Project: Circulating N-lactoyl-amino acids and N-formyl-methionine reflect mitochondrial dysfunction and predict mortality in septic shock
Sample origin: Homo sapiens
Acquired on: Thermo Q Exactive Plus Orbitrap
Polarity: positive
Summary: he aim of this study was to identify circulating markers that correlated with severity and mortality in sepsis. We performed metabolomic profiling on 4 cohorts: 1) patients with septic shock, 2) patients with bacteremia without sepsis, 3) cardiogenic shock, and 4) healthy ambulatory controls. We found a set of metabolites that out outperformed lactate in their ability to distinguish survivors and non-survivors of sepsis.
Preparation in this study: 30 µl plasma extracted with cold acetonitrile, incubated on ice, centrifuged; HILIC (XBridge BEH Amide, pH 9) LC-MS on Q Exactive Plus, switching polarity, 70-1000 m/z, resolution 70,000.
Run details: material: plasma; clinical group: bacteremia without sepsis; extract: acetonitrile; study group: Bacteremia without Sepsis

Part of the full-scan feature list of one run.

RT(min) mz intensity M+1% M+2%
1.78 137.071 1.6e6 - -
1.82 249.097 5.8e6 12 2
1.82 403.361 4.2e6 - -
1.82 468.308 4.1e6 23 5
1.84 517.331 7.8e6 26 -
1.84 464.283 5.9e6 - -
1.84 482.294 2.5e6 31 4
1.84 230.085 2.2e6 11 5
1.84 100.076 2.0e6 5 -
1.86 381.367 5.8e6 21 2
1.88 181.072 1.2e7 8 -
1.96 123.055 2.0e6 7 -
2.04 118.086 2.2e6 6 -
2.04 227.125 1.8e6 11 -
2.04 169.122 1.7e6 11 -
2.06 185.128 3.2e7 10 5
2.06 126.091 2.2e6 7 -
2.10 153.066 4.4e6 - -
2.10 169.097 1.6e6 - -
2.18 104.071 2.6e6 5 -
2.21 153.066 5.3e7 8 -
2.23 169.097 8.5e6 8 -
2.27 153.066 5.6e7 8 1
2.35 136.039 3.9e6 7 -
2.35 498.346 2.6e6 15 -
2.37 154.050 1.7e6 7 -
2.39 160.097 6.0e6 7 -
2.39 518.322 4.5e6 27 -
2.39 494.324 4.5e6 29 -
2.39 175.048 2.6e6 7 -
2.39 151.061 1.8e6 7 -
2.39 316.248 1.7e6 - -
2.41 468.308 2.0e6 25 4
2.45 314.232 3.2e6 - -
2.45 478.293 1.7e6 26 -
2.62 121.072 5.5e6 2 -
2.66 533.326 6.8e6 28 4
2.74 310.201 6.5e6 18 -
2.82 291.236 1.7e7 16 2
2.82 146.081 9.7e6 0 1
2.82 288.217 2.0e6 - -
2.90 140.082 2.1e6 6 -
2.90 472.303 1.6e6 29 -
2.94 450.321 3.6e6 29 5
2.94 432.311 3.3e6 28 -
2.94 512.335 1.7e6 28 5
2.96 583.255 2.4e6 37 7
2.96 154.061 2.3e6 6 -
2.96 414.300 2.1e6 29 -
2.96 286.103 2.0e6 12 2
2.96 426.210 1.9e6 21 -
2.98 151.061 1.8e6 7 -
3.04 332.141 7.9e7 18 2
3.04 312.217 4.6e6 17 2
3.08 218.048 4.7e6 8 4
3.08 354.122 4.1e6 17 -
3.08 390.193 4.0e6 18 2
3.12 159.028 3.1e6 5 -
3.16 137.046 2.3e7 5 -
3.16 286.201 1.7e7 16 2
3.18 247.144 1.0e7 15 -
3.18 250.104 7.4e6 10 -
3.18 445.199 2.7e6 21 4
3.22 136.048 5.9e6 5 -
3.24 114.060 2.9e6 12 -
3.24 114.106 2.4e6 - -
3.24 249.107 2.4e6 9 -
3.26 227.125 2.1e8 9 -
3.26 228.122 4.6e6 5 -
3.26 339.141 2.8e6 16 -
3.28 114.066 1.2e9 0 -
3.28 115.069 5.6e7 2 -
3.28 115.063 1.4e7 4 -
3.29 166.072 6.0e6 - -
3.31 114.061 3.0e6 12 20
3.31 114.081 1.9e6 - -
3.33 114.069 6.4e6 7 10
3.37 166.072 1.1e7 5 -
3.41 142.086 6.6e6 8 -
3.43 247.092 5.5e6 9 1
3.43 115.050 4.3e6 4 -
3.45 260.186 2.3e6 15 -
3.47 116.107 2.3e6 6 -
3.47 271.092 1.7e6 11 -
3.55 181.053 1.1e7 6 4
3.55 310.201 2.8e6 18 -
3.55 163.042 1.8e6 7 4
3.60 112.051 3.7e6 4 -
3.66 464.192 3.5e6 26 4
3.66 547.305 1.6e6 26 -
3.68 338.050 3.8e6 - -
3.68 280.154 3.8e6 15 -
3.68 340.047 2.9e6 - -
3.68 336.053 1.9e6 - -
3.70 265.118 5.3e7 14 1
3.70 130.050 6.2e6 5 -
3.70 713.067 6.0e6 11 79
3.70 711.070 5.0e6 11 -
3.70 717.061 2.7e6 7 40
3.70 709.073 2.4e6 11 -
3.70 446.053 2.0e6 - -
3.70 444.056 1.7e6 - -
3.72 240.102 2.5e6 16 -
3.72 304.212 1.9e6 17 -
3.76 169.061 6.1e7 7 1
3.76 125.071 2.0e6 6 -
3.76 123.055 1.9e6 - -
3.78 466.316 9.8e6 28 6
3.78 430.295 4.0e6 27 4
3.78 130.061 3.9e6 4 2
3.78 448.306 3.8e6 29 5
3.78 483.343 2.8e6 27 5
3.78 268.075 2.3e6 13 5
3.80 255.227 3.8e7 12 1
3.80 364.196 2.4e6 19 -
3.80 412.284 1.6e6 30 -
3.82 244.065 1.7e6 - -
3.84 253.109 2.9e6 9 -
3.84 270.135 2.6e6 7 -
3.86 246.170 1.0e7 13 1
3.86 146.118 4.5e6 7 -
3.86 146.027 3.4e6 4 4
3.88 271.075 2.3e6 10 4
3.88 137.046 2.2e6 - -
3.88 122.081 1.8e6 4 -
3.90 332.140 3.3e6 18 -
3.92 162.076 2.5e6 6 -
3.94 219.084 9.3e6 7 1
3.98 379.107 2.5e6 16 4
4.00 160.133 2.4e6 8 -
4.00 118.123 1.6e6 6 -
4.04 244.154 2.3e6 14 -
4.04 86.096 2.0e6 - -
4.08 205.097 2.1e8 12 -
4.08 188.071 1.3e8 12 1
4.08 227.079 2.7e7 13 -
4.08 243.053 1.3e7 11 7
4.08 409.187 8.7e6 25 3
4.08 175.071 6.8e6 6 -
4.08 159.092 5.0e6 11 -
4.08 146.060 4.6e6 8 -
4.08 249.061 4.3e6 10 -
4.08 144.081 2.6e6 12 -
4.08 132.081 2.3e6 9 -
4.10 118.065 6.6e6 9 6
4.12 166.086 6.7e8 10 -
4.12 120.081 3.0e8 0 -
4.12 121.084 2.5e7 4 -
4.12 103.054 2.1e7 8 -
4.12 149.060 6.7e6 8 -
4.12 131.049 5.8e6 8 -
4.12 107.049 3.7e6 6 -
4.12 167.084 2.9e6 - -
4.12 91.054 2.2e6 10 -
4.12 190.086 1.6e6 10 -
4.14 235.173 3.9e7 12 1
4.14 209.092 3.1e7 11 -
4.14 231.074 1.2e7 11 -
4.14 192.065 6.2e6 11 -
4.14 94.065 2.6e6 6 -
4.14 136.076 1.7e6 8 -
4.16 281.113 1.4e7 14 1
4.16 303.095 1.2e7 13 2
4.16 319.069 3.1e6 13 -
4.16 446.192 1.6e6 - -
4.18 296.149 3.1e7 16 2
4.18 232.154 1.9e7 12 1
4.18 86.096 2.6e6 - -
4.20 86.096 1.8e7 - -
4.20 210.050 1.7e6 - -
4.25 132.102 3.0e8 0 -
4.25 86.096 9.0e7 5 -
4.25 133.105 2.0e7 3 -
4.25 146.118 4.9e6 7 -
4.27 115.087 4.3e6 5 -
4.27 257.074 2.6e6 8 -
4.31 267.059 1.6e7 10 1
4.31 261.094 3.4e6 11 -
4.31 328.212 1.5e6 19 -
4.35 202.119 2.5e7 8 1
4.35 142.086 1.9e7 8 -
4.37 242.100 1.2e7 9 -
4.37 220.118 8.7e6 10 1
4.39 246.108 2.7e6 10 -
4.39 277.089 1.7e6 9 -
4.41 100.076 7.7e6 5 -
4.41 160.097 3.6e6 8 -
4.43 132.102 1.7e8 0 -
4.43 86.096 8.0e7 0 -
4.43 133.105 1.2e7 2 1
4.43 199.063 1.0e7 6 4
4.43 87.100 4.7e6 2 -
4.45 130.086 6.2e7 0 1
4.45 221.045 9.8e6 6 4
4.45 84.081 8.9e6 6 -
4.45 131.090 3.9e6 11 16
4.45 104.106 1.8e6 - -
4.47 148.097 2.5e6 7 -
4.49 86.060 2.0e6 - -
4.51 244.079 1.1e7 8 1
